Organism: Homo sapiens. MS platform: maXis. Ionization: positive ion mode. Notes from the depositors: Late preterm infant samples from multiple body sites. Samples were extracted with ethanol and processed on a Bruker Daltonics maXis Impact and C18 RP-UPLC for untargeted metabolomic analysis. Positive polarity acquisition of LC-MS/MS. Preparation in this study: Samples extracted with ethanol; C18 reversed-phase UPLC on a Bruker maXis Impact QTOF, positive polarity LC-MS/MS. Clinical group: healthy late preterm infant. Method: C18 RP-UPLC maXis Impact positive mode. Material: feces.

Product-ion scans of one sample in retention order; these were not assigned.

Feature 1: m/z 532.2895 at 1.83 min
(532.290 999); (483.158 64); (339.114 111); (337.107 129); (305.135 196); (221.167 208); (214.096 61); (149.062 72); (132.103 76); (86.098 96)

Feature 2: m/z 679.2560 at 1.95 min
(366.142 189); (365.138 999); (338.110 140); (337.106 462)

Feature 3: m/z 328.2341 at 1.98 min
(326.171 69); (281.174 83); (280.167 562); (262.157 45); (149.060 999); (110.072 79); (105.035 285)

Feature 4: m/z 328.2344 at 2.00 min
(326.175 111); (281.167 81); (280.167 619); (262.155 44); (217.041 50); (209.093 43); (149.061 999); (110.073 59); (105.034 244)

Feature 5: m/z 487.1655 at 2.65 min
(303.193 47); (303.072 56); (302.079 156); (301.075 999); (216.125 44); (210.083 46); (209.080 459); (144.103 113)

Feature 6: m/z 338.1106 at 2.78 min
(338.109 999); (336.199 560); (323.201 549); (221.093 692); (180.103 615); (180.077 512); (177.104 556); (151.039 509); (121.064 637); (110.073 841)

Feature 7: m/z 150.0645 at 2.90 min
(106.038 58); (105.035 999); (95.050 281); (77.040 216)

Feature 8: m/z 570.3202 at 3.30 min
(570.322 999); (307.155 48); (279.126 29); (250.116 35); (249.114 175); (245.097 113); (217.101 48); (214.128 71); (213.125 549); (116.072 38)

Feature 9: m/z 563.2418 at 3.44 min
(337.108 70); (320.111 152); (319.109 999); (301.100 339); (285.136 71); (267.160 114); (263.083 288); (247.096 197); (245.072 135); (167.071 106)

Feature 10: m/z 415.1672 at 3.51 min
(415.167 72); (281.092 68); (264.087 84); (263.082 999); (246.075 83); (245.072 891); (227.060 284); (209.051 56); (189.047 42)

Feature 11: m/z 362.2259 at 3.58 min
(360.183 162); (231.078 207); (175.087 154); (164.081 147); (163.077 999); (137.060 207); (133.086 396); (105.034 761); (89.061 521); (73.031 187)

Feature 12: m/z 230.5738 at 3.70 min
(215.024 586); (197.014 400); (179.003 205); (160.993 92); (150.064 63); (149.061 522); (106.038 102); (105.035 999); (95.050 99); (77.040 61)

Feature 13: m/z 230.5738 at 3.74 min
(215.025 577); (197.014 341); (179.004 215); (160.993 85); (150.064 82); (149.061 463); (106.038 82); (105.035 999); (95.051 98); (77.040 73)

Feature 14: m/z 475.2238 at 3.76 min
(297.152 139); (279.140 183); (233.081 100); (230.102 163); (229.099 999); (188.071 118); (184.078 483); (183.093 193); (151.041 605); (130.067 128)

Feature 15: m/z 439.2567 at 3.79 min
(437.257 338); (437.218 206); (339.112 62); (301.099 60); (233.080 999); (231.101 153); (181.052 124); (177.115 66); (133.087 157); (89.062 113)

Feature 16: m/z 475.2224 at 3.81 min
(473.262 129); (472.763 467); (472.262 704); (267.124 145); (265.143 200); (233.080 173); (230.103 161); (229.098 999); (184.077 535); (183.092 183)

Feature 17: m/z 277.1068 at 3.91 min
(277.108 999); (232.169 59); (211.078 112); (160.111 63); (134.097 68); (121.090 55); (121.067 66); (120.079 58); (99.048 54); (98.977 74)

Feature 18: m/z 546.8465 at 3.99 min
(544.348 107); (338.111 208); (337.108 999); (335.185 70); (310.162 161); (233.080 206); (177.113 191); (133.086 364); (102.068 87); (89.061 288)

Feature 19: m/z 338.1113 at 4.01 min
(338.109 999); (336.182 600); (320.184 409); (261.103 540); (247.099 516); (210.115 462); (136.115 412); (130.066 423); (109.065 516); (99.046 468)

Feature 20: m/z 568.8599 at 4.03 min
(567.317 228); (384.198 112); (310.159 209); (213.122 120); (177.113 363); (156.082 174); (133.087 999); (124.082 135); (102.068 186); (89.061 629)

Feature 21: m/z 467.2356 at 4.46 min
(465.259 115); (449.282 118); (309.151 261); (261.112 184); (239.086 999); (235.076 116); (211.092 200); (183.097 260); (163.085 162); (137.062 112)

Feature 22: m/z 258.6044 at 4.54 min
(216.028 40); (215.024 540); (197.013 351); (179.003 190); (164.079 48); (163.076 376); (160.993 72); (106.037 93); (105.034 999); (95.050 46)

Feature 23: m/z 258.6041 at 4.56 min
(216.026 47); (215.024 426); (197.013 274); (179.002 166); (164.079 44); (163.076 362); (160.993 59); (106.038 79); (105.034 999); (95.050 53)

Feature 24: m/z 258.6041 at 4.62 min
(233.035 77); (216.027 88); (215.023 999); (197.013 621); (191.061 67); (179.002 338); (163.076 376); (160.991 160); (106.037 83); (105.034 967)

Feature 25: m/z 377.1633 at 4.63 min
(313.097 297); (295.086 525); (258.103 999); (215.024 698); (209.069 121); (197.084 230); (197.013 413); (191.059 132); (179.002 246); (105.035 272)

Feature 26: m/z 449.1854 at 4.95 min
(449.189 999); (447.275 271); (447.233 322); (278.138 722); (227.127 282); (218.152 347); (204.044 670); (150.055 426); (134.059 424); (124.087 483)

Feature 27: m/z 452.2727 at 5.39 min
(452.268 61); (450.323 54); (449.337 54); (449.288 52); (449.249 95); (307.199 240); (279.204 85); (239.138 88); (195.120 81); (194.117 999)

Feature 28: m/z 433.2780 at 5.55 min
(431.294 63); (431.240 96); (416.312 78); (415.268 86); (314.267 71); (156.076 232); (138.050 118); (137.045 999); (121.065 217); (110.071 193)

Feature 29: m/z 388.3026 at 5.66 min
(388.302 859); (311.221 79); (191.179 97); (145.048 148); (144.100 224); (135.116 70); (119.048 217); (105.069 84); (91.054 79); (85.029 999)

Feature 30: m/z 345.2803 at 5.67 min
(345.280 114); (285.204 174); (183.173 62); (163.075 49); (144.101 154); (105.033 46); (86.032 53); (85.028 999)

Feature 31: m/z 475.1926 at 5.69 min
(473.287 115); (429.330 117); (415.178 121); (257.100 87); (163.074 297); (150.063 108); (149.058 999); (149.021 102); (125.096 76); (105.033 218)

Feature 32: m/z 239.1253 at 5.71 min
(224.128 72); (223.120 82); (163.075 213); (159.099 42); (158.095 114); (106.036 67); (105.033 999); (95.049 65)

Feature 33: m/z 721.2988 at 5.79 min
(721.299 999); (662.282 158); (661.278 415); (602.258 84); (601.256 150); (437.195 76); (381.130 132); (300.139 464); (299.137 677); (279.171 124)

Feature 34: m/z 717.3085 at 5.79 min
(661.278 110); (601.255 50); (431.176 110); (300.139 194); (299.136 999); (279.171 57); (178.056 68); (177.053 484); (145.028 94); (137.060 79)

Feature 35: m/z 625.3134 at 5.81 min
(625.314 329); (623.026 259); (622.023 999); (540.001 115); (477.984 49); (437.210 85)

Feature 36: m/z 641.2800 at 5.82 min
(641.278 999); (639.341 105); (472.188 108); (471.185 419); (454.178 210); (453.174 825); (415.159 133); (263.079 244); (245.067 135); (227.125 648)

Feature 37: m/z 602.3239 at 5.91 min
(566.305 67); (519.285 73); (518.283 253); (300.259 201); (299.255 999); (220.034 85); (206.101 92); (188.090 433); (152.069 142); (122.059 80)

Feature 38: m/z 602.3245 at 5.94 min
(519.286 108); (518.282 326); (500.272 122); (300.259 208); (299.255 999); (206.100 108); (188.090 521); (152.069 147); (140.069 80); (122.059 84)

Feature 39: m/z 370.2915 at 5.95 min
(370.292 551); (368.276 68); (311.222 131); (144.100 177); (109.101 74); (107.085 55); (105.068 73); (97.100 58); (95.085 95); (85.028 999)

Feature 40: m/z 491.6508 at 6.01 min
(476.105 77); (475.102 296); (389.086 95); (371.076 137); (335.096 125); (334.093 999); (285.061 101); (215.020 111); (149.058 657); (105.033 404)

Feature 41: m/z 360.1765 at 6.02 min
(150.061 120); (149.058 999); (105.033 325)

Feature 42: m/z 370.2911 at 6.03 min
(370.291 591); (311.219 133); (191.177 76); (149.058 211); (144.101 208); (135.116 63); (121.100 78); (105.032 48); (86.032 42); (85.028 999)

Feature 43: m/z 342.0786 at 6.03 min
(283.023 204); (238.997 184); (230.993 83); (212.981 158); (195.008 95); (168.992 103); (163.074 94); (150.982 200); (149.058 662); (105.033 999)

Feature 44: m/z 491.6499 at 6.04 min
(476.105 87); (475.101 298); (389.087 93); (371.076 123); (335.095 121); (334.093 999); (285.061 97); (215.020 119); (149.058 667); (105.033 412)

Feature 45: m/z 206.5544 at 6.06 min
(197.010 728); (179.000 304); (168.992 65); (160.987 122); (150.982 159); (150.125 90); (106.037 90); (105.034 999); (95.048 210); (77.038 121)

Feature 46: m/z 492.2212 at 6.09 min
(475.101 319); (389.086 123); (373.222 188); (371.076 148); (334.093 999); (326.159 95); (285.061 118); (215.021 130); (149.058 727); (105.032 509)

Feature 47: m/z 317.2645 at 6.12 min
(150.061 102); (149.058 999); (105.032 390)

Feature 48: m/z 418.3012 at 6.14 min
(418.300 130); (415.297 49); (255.210 78); (157.078 72); (156.075 999); (149.057 66); (133.063 67); (111.072 54); (110.070 992)

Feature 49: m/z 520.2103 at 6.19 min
(193.083 76); (184.071 60); (150.061 94); (149.058 999); (105.032 107)

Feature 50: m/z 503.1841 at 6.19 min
(150.061 116); (149.058 999); (105.032 131)

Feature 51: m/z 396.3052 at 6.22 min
(396.305 999); (373.221 145); (355.216 68); (277.102 53); (165.126 57); (147.114 61); (144.100 194); (135.115 52); (95.084 78); (85.028 854)

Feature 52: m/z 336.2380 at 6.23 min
(285.061 273); (247.079 269); (217.073 186); (215.018 640); (197.009 443); (151.065 339); (149.057 999); (109.100 224); (106.035 189); (105.032 892)

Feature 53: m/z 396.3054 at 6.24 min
(396.304 839); (373.223 84); (217.191 72); (215.017 48); (149.057 64); (144.099 208); (133.098 84); (119.087 46); (95.085 78); (85.028 999)

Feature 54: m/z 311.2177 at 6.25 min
(293.207 259); (275.200 53); (265.213 45); (247.203 43); (149.058 999); (148.073 47); (140.992 54); (135.078 52); (107.082 49); (105.033 526)

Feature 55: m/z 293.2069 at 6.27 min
(293.207 312); (215.020 89); (197.009 65); (152.111 116); (151.110 999); (149.095 80); (109.064 69); (95.049 232); (93.069 91); (81.032 69)

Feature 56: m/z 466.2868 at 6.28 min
(464.304 140); (463.313 89); (326.273 187); (325.269 999); (294.277 69); (233.074 139); (149.055 70); (139.046 220); (125.095 96); (109.100 68)

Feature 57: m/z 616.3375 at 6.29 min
(532.296 327); (514.286 112); (314.273 207); (313.269 999); (206.099 123); (188.089 565); (170.079 88); (152.069 180); (140.069 91); (122.058 93)

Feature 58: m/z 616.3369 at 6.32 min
(533.300 89); (532.297 326); (514.285 120); (314.273 222); (313.269 999); (206.099 109); (188.089 473); (152.068 132); (140.069 93); (122.059 87)

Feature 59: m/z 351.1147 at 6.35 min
(351.115 999); (349.234 37); (349.194 50); (335.301 37); (329.193 41); (151.112 50); (123.080 40); (107.084 55); (105.069 41); (105.033 35)

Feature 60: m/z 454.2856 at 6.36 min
(314.272 200); (313.269 999); (282.275 112); (257.243 50); (95.084 67)

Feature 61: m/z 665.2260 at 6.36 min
(352.118 203); (351.115 999); (338.104 143); (337.100 732)

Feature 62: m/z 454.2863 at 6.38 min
(451.259 42); (405.158 52); (314.272 272); (313.269 999); (282.274 184); (257.243 73); (123.115 52); (95.085 61); (83.086 46)

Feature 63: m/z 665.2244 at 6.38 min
(663.416 72); (352.117 179); (351.116 999); (338.103 174); (337.099 741)

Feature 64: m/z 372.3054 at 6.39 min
(372.306 776); (313.233 237); (235.165 50); (211.204 86); (144.100 197); (85.028 999)

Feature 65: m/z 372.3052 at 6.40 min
(372.305 552); (313.233 154); (211.202 45); (144.100 117); (86.031 50); (85.028 999)

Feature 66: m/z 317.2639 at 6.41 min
(150.061 105); (149.057 999); (105.032 410)

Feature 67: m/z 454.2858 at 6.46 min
(314.271 205); (313.269 999); (282.275 159); (155.008 47)

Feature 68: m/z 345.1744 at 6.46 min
(345.176 976); (289.113 450); (233.048 194); (215.040 103); (164.075 115); (163.073 840); (109.099 68); (107.085 89); (106.035 101); (105.033 999)

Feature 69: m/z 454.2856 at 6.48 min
(314.272 222); (313.269 999); (282.275 177); (155.008 47)

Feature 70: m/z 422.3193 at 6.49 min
(422.319 999); (363.244 96); (180.987 92); (156.075 116); (144.098 212); (123.116 113); (109.099 208); (95.086 212); (85.028 740); (81.069 155)

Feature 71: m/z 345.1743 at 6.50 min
(345.177 211); (291.090 59); (289.111 83); (235.030 153); (164.077 59); (163.073 735); (155.066 45); (106.037 100); (105.032 999); (95.085 93)

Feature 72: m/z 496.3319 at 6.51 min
(496.332 164); (313.269 56); (185.073 72); (184.070 999); (124.998 61); (104.106 249); (86.096 49)

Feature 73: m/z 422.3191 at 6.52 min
(422.317 278); (420.319 127); (420.271 48); (180.987 63); (156.075 934); (144.102 50); (110.069 999); (109.099 65); (95.085 83); (85.028 219)

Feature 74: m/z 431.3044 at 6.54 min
(413.295 97); (326.265 107); (298.268 131); (280.259 358); (251.232 262); (233.221 115); (163.069 245); (145.058 999); (116.033 201); (106.049 586)

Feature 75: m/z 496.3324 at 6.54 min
(496.330 171); (478.322 56); (313.269 56); (299.255 43); (185.072 75); (184.070 999); (124.998 80); (104.105 263)

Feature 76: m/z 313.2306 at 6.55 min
(313.230 129); (150.061 58); (149.057 999); (105.032 381)

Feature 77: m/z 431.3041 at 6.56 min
(326.263 111); (298.268 94); (280.258 350); (251.232 206); (233.222 123); (163.069 219); (145.058 999); (135.115 78); (116.033 177); (106.048 593)

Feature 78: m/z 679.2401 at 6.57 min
(366.133 137); (365.130 599); (338.103 189); (337.099 999); (335.184 47)

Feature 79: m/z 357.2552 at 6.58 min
(357.255 711); (164.076 51); (163.073 999); (106.035 42); (105.032 977)

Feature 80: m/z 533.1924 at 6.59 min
(521.138 121); (504.132 304); (503.130 958); (399.104 112); (362.122 723); (215.019 162); (164.076 101); (163.073 756); (106.035 79); (105.032 999)

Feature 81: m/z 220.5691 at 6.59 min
(216.022 97); (215.020 999); (197.008 623); (178.999 345); (168.992 190); (160.989 105); (150.981 283); (105.034 648); (95.047 140); (77.038 153)

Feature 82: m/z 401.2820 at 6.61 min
(401.280 999); (399.307 54); (399.268 27); (398.317 54); (163.073 110); (144.097 16); (137.055 34); (105.032 74); (95.085 22); (85.028 101)

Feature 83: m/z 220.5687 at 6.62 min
(216.021 88); (215.019 999); (197.009 513); (178.999 365); (168.990 104); (160.986 95); (150.982 183); (105.033 705); (95.048 128); (77.038 85)

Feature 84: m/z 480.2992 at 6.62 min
(478.303 126); (460.289 65); (340.286 241); (339.284 999); (308.287 263); (163.073 73); (155.007 79); (149.057 90); (105.032 152); (95.083 88)

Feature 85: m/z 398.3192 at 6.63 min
(398.319 979); (339.248 196); (237.218 52); (215.017 53); (144.099 199); (135.116 59); (107.084 62); (105.033 72); (86.032 59); (85.028 999)

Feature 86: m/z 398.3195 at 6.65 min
(398.320 888); (339.247 157); (144.101 184); (135.115 72); (121.100 54); (85.028 999)

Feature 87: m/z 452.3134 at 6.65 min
(317.189 232); (217.103 123); (173.078 143); (163.130 385); (157.083 211); (156.072 99); (155.068 999); (145.119 234); (111.042 127); (89.059 228)

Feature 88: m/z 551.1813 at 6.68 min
(193.082 61); (150.060 90); (149.057 999); (105.032 109)

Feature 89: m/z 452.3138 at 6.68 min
(317.191 283); (217.102 175); (173.078 169); (163.129 330); (157.083 203); (155.068 999); (145.119 232); (111.041 148); (107.067 102); (101.094 91)

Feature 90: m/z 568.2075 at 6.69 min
(193.083 98); (150.060 106); (149.057 999); (105.032 75)

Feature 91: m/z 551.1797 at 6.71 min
(333.087 41); (193.083 70); (163.072 57); (150.060 102); (149.057 999); (105.031 139)

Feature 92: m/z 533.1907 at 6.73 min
(521.138 318); (504.131 266); (503.128 845); (399.103 488); (381.094 129); (362.121 818); (301.104 268); (215.018 152); (163.072 999); (105.032 898)

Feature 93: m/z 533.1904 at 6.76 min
(521.138 281); (504.131 242); (503.128 778); (399.103 514); (381.093 129); (362.121 710); (301.104 274); (215.018 143); (163.072 999); (105.032 922)

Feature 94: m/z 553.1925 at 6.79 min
(553.193 999); (432.163 38); (431.159 145); (334.089 31); (333.088 284); (290.203 24); (163.072 56); (149.058 49); (106.047 28); (105.031 34)

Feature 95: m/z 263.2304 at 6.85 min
(259.115 610); (161.129 308); (137.094 299); (133.097 377); (121.098 305); (109.097 284); (95.083 999); (93.068 458); (91.053 368); (81.070 481)

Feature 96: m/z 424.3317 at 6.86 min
(424.332 999); (337.197 126); (144.098 168); (109.099 37); (95.084 60); (85.027 840); (83.085 40)

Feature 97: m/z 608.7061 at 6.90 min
(606.423 553); (605.420 999); (451.227 137); (247.204 163); (177.111 163); (166.091 90); (144.076 113); (133.085 343); (121.064 131); (89.059 196)

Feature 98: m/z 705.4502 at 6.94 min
(703.433 317); (702.932 600); (702.430 697); (365.144 254); (291.238 448); (247.211 633); (177.116 508); (133.089 999); (121.068 297); (89.062 586)

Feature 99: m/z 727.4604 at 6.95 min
(727.452 999); (725.450 49); (724.947 93); (724.444 112); (291.238 66); (247.211 97); (177.116 80); (144.080 40); (133.089 153); (89.062 82)

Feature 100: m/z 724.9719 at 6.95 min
(451.241 204); (407.212 192); (291.238 490); (247.210 600); (177.116 481); (166.094 223); (144.080 258); (133.089 999); (121.067 235); (89.062 579)
